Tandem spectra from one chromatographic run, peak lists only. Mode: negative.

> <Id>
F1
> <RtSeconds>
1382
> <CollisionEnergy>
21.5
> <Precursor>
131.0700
<peak mz="68.9626" i="100"/>;
<peak mz="68.9669" i="71"/>;
<peak mz="85.0645" i="26"/>;
<peak mz="87.0437" i="55"/>;
<peak mz="99.9242" i="28"/>;
<peak mz="113.9249" i="76"/>;
<peak mz="131.0702" i="38"/>

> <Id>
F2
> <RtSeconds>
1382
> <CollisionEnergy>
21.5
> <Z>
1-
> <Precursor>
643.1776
<peak mz="100.9321" i="18"/>;
<peak mz="115.9192" i="43"/>;
<peak mz="137.9474" i="4"/>;
<peak mz="158.9744" i="100"/>;
<peak mz="238.0935" i="4"/>;
<peak mz="268.1799" i="4"/>;
<peak mz="471.7544" i="4"/>;
<peak mz="598.6052" i="4"/>

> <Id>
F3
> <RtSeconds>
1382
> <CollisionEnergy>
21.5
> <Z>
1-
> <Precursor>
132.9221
<peak mz="100.9321" i="6"/>;
<peak mz="115.9193" i="100"/>;
<peak mz="116.9195" i="5"/>;
<peak mz="132.9221" i="21"/>

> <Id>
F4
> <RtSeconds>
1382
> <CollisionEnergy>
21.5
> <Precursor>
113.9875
<peak mz="57.0330" i="2"/>;
<peak mz="59.0486" i="3"/>;
<peak mz="68.9942" i="100"/>;
<peak mz="69.9975" i="85"/>;
<peak mz="70.0281" i="2"/>;
<peak mz="97.9299" i="9"/>;
<peak mz="113.9875" i="18"/>

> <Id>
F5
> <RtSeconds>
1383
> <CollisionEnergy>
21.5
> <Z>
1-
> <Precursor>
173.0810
<peak mz="59.0122" i="6"/>;
<peak mz="99.8846" i="2"/>;
<peak mz="99.9242" i="7"/>;
<peak mz="111.0801" i="50"/>;
<peak mz="115.9193" i="7"/>;
<peak mz="116.9272" i="9"/>;
<peak mz="127.1114" i="4"/>;
<peak mz="129.0546" i="2"/>;
<peak mz="129.0904" i="5"/>;
<peak mz="129.8778" i="17"/>;
<peak mz="150.0359" i="2"/>;
<peak mz="155.8852" i="2"/>;
<peak mz="170.8774" i="2"/>;
<peak mz="173.0809" i="100"/>

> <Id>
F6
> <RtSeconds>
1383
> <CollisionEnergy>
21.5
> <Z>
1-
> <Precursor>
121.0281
<peak mz="63.0826" i="2"/>;
<peak mz="69.0572" i="8"/>;
<peak mz="69.0614" i="42"/>;
<peak mz="94.0282" i="6"/>;
<peak mz="121.0281" i="100"/>

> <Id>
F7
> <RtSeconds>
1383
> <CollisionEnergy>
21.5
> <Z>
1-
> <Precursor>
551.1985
<peak mz="68.9942" i="12"/>;
<peak mz="112.9842" i="100"/>

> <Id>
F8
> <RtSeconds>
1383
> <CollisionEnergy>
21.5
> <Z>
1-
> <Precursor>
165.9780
<peak mz="51.9911" i="2"/>;
<peak mz="115.8398" i="2"/>;
<peak mz="122.0595" i="3"/>;
<peak mz="135.9290" i="2"/>;
<peak mz="143.0383" i="2"/>;
<peak mz="161.8193" i="2"/>;
<peak mz="165.9779" i="100"/>

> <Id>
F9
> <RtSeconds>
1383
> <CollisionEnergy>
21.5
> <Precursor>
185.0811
<peak mz="57.9444" i="5"/>;
<peak mz="123.0808" i="7"/>;
<peak mz="125.0959" i="24"/>;
<peak mz="127.8882" i="6"/>;
<peak mz="133.9982" i="6"/>;
<peak mz="138.8884" i="7"/>;
<peak mz="140.8987" i="71"/>;
<peak mz="141.0547" i="5"/>;
<peak mz="141.0908" i="88"/>;
<peak mz="141.9038" i="8"/>;
<peak mz="156.8938" i="100"/>;
<peak mz="157.8713" i="5"/>;
<peak mz="185.0812" i="64"/>

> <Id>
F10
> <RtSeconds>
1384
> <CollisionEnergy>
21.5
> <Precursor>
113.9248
<peak mz="57.0331" i="2"/>;
<peak mz="59.0486" i="4"/>;
<peak mz="68.9942" i="100"/>;
<peak mz="69.9976" i="85"/>;
<peak mz="97.9297" i="5"/>;
<peak mz="113.9248" i="58"/>

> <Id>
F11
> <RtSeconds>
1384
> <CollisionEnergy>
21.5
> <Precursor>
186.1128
<peak mz="71.0548" i="9"/>;
<peak mz="97.0638" i="2"/>;
<peak mz="125.0957" i="57"/>;
<peak mz="139.8886" i="2"/>;
<peak mz="141.9034" i="3"/>;
<peak mz="142.0942" i="2"/>;
<peak mz="142.8969" i="7"/>;
<peak mz="158.8917" i="13"/>;
<peak mz="169.0865" i="3"/>;
<peak mz="170.1936" i="2"/>;
<peak mz="186.1125" i="100"/>

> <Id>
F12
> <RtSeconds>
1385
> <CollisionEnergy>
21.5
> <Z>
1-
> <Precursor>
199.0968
<peak mz="96.9249" i="11"/>;
<peak mz="110.9412" i="23"/>;
<peak mz="127.1116" i="17"/>;
<peak mz="137.0952" i="12"/>;
<peak mz="154.8941" i="15"/>;
<peak mz="155.0704" i="19"/>;
<peak mz="155.1065" i="70"/>;
<peak mz="156.8935" i="54"/>;
<peak mz="166.8903" i="24"/>;
<peak mz="181.0848" i="10"/>;
<peak mz="182.8594" i="13"/>;
<peak mz="199.0965" i="100"/>

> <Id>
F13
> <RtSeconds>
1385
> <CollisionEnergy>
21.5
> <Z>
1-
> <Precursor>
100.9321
<peak mz="57.0328" i="1"/>;
<peak mz="100.9321" i="100"/>

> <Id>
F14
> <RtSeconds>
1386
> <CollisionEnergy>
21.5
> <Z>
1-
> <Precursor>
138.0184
<peak mz="108.0203" i="11"/>;
<peak mz="110.0234" i="3"/>;
<peak mz="111.0076" i="3"/>;
<peak mz="138.0184" i="100"/>

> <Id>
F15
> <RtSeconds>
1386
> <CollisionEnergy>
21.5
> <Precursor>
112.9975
<peak mz="68.9942" i="100"/>

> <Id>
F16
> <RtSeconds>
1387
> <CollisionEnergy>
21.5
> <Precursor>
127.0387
<peak mz="69.0948" i="34"/>;
<peak mz="83.0488" i="100"/>;
<peak mz="127.0387" i="66"/>

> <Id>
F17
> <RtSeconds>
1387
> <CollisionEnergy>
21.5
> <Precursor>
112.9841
<peak mz="68.9942" i="100"/>;
<peak mz="112.9842" i="9"/>

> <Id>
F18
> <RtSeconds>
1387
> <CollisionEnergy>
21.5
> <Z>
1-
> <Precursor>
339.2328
<peak mz="163.1112" i="4"/>;
<peak mz="339.2327" i="100"/>

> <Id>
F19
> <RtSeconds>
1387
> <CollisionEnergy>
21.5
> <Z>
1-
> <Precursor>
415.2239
<peak mz="58.0019" i="84"/>;
<peak mz="89.0777" i="92"/>;
<peak mz="128.9070" i="92"/>;
<peak mz="216.2424" i="84"/>;
<peak mz="229.9376" i="95"/>;
<peak mz="268.7715" i="100"/>;
<peak mz="275.9897" i="98"/>;
<peak mz="390.8627" i="87"/>

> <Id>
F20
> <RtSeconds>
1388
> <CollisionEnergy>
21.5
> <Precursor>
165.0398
<peak mz="121.0281" i="42"/>;
<peak mz="121.0643" i="10"/>;
<peak mz="124.1633" i="8"/>;
<peak mz="135.8853" i="7"/>;
<peak mz="145.0910" i="9"/>;
<peak mz="149.0085" i="100"/>;
<peak mz="152.0417" i="9"/>;
<peak mz="165.0398" i="81"/>

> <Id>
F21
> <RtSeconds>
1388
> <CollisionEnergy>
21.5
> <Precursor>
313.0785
<peak mz="75.0072" i="100"/>;
<peak mz="77.0002" i="3"/>;
<peak mz="91.0205" i="70"/>;
<peak mz="167.2188" i="4"/>;
<peak mz="255.2333" i="18"/>;
<peak mz="259.7966" i="3"/>;
<peak mz="285.9825" i="4"/>;
<peak mz="297.0460" i="4"/>

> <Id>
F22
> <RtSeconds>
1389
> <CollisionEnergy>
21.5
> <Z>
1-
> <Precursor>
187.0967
<peak mz="59.0123" i="1"/>;
<peak mz="97.0648" i="1"/>;
<peak mz="100.9321" i="1"/>;
<peak mz="115.9195" i="2"/>;
<peak mz="116.9271" i="2"/>;
<peak mz="125.0958" i="46"/>;
<peak mz="126.0993" i="3"/>;
<peak mz="141.1275" i="1"/>;
<peak mz="142.8970" i="4"/>;
<peak mz="143.8979" i="4"/>;
<peak mz="158.8916" i="7"/>;
<peak mz="159.8924" i="9"/>;
<peak mz="169.0849" i="2"/>;
<peak mz="187.0967" i="100"/>

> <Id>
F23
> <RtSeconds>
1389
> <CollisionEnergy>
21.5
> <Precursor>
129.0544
<peak mz="53.9295" i="18"/>;
<peak mz="84.9836" i="24"/>;
<peak mz="85.0281" i="100"/>;
<peak mz="100.0471" i="19"/>;
<peak mz="101.0229" i="36"/>;
<peak mz="105.0732" i="22"/>;
<peak mz="129.0549" i="52"/>

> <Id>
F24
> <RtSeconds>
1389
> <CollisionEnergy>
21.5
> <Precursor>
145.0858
<peak mz="69.0020" i="14"/>;
<peak mz="69.0062" i="32"/>;
<peak mz="83.0487" i="18"/>;
<peak mz="83.0533" i="3"/>;
<peak mz="99.0799" i="8"/>;
<peak mz="99.9244" i="6"/>;
<peak mz="100.9321" i="42"/>;
<peak mz="101.0592" i="16"/>;
<peak mz="101.9323" i="4"/>;
<peak mz="115.9193" i="100"/>;
<peak mz="116.9194" i="11"/>;
<peak mz="116.9273" i="5"/>;
<peak mz="145.0861" i="11"/>

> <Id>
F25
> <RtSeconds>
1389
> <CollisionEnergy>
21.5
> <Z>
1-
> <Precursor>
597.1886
<peak mz="100.9321" i="17"/>;
<peak mz="112.9840" i="10"/>;
<peak mz="115.9194" i="60"/>;
<peak mz="158.9744" i="100"/>;
<peak mz="197.0611" i="5"/>;
<peak mz="402.9965" i="5"/>;
<peak mz="504.1574" i="6"/>

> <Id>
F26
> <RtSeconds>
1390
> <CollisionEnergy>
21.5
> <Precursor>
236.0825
<peak mz="70.9120" i="9"/>;
<peak mz="91.9297" i="28"/>;
<peak mz="103.9187" i="28"/>;
<peak mz="145.9297" i="10"/>;
<peak mz="174.0080" i="33"/>;
<peak mz="176.0243" i="92"/>;
<peak mz="178.0400" i="100"/>;
<peak mz="203.9398" i="11"/>;
<peak mz="236.0837" i="25"/>

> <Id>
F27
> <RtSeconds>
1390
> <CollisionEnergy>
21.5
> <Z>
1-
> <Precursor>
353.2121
<peak mz="71.0403" i="3"/>;
<peak mz="71.0868" i="2"/>;
<peak mz="172.1684" i="3"/>;
<peak mz="223.2834" i="3"/>;
<peak mz="250.8156" i="4"/>;
<peak mz="261.0703" i="3"/>;
<peak mz="322.1332" i="3"/>;
<peak mz="353.2119" i="100"/>

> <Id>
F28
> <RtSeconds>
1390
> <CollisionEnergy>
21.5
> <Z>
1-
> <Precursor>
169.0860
<peak mz="71.0486" i="8"/>;
<peak mz="83.0486" i="3"/>;
<peak mz="97.0644" i="8"/>;
<peak mz="123.0804" i="5"/>;
<peak mz="125.0597" i="13"/>;
<peak mz="125.0958" i="100"/>;
<peak mz="169.0858" i="42"/>

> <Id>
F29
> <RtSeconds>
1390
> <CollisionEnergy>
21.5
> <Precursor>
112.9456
<peak mz="68.9942" i="100"/>

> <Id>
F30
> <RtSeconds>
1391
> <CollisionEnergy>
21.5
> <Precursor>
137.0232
<peak mz="93.0331" i="85"/>;
<peak mz="108.0198" i="10"/>;
<peak mz="137.0234" i="100"/>

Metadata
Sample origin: Solanum lycopersicum
Acquired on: Thermo Q Exactive Plus Orbitrap
Sample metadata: treatment: hypoxia (48 h waterlogging); strain: Moneymaker; method: C30 reversed phase, negative mode; material: roots; extract: isopropanol/chloroform/methanol lipid extraction
Title: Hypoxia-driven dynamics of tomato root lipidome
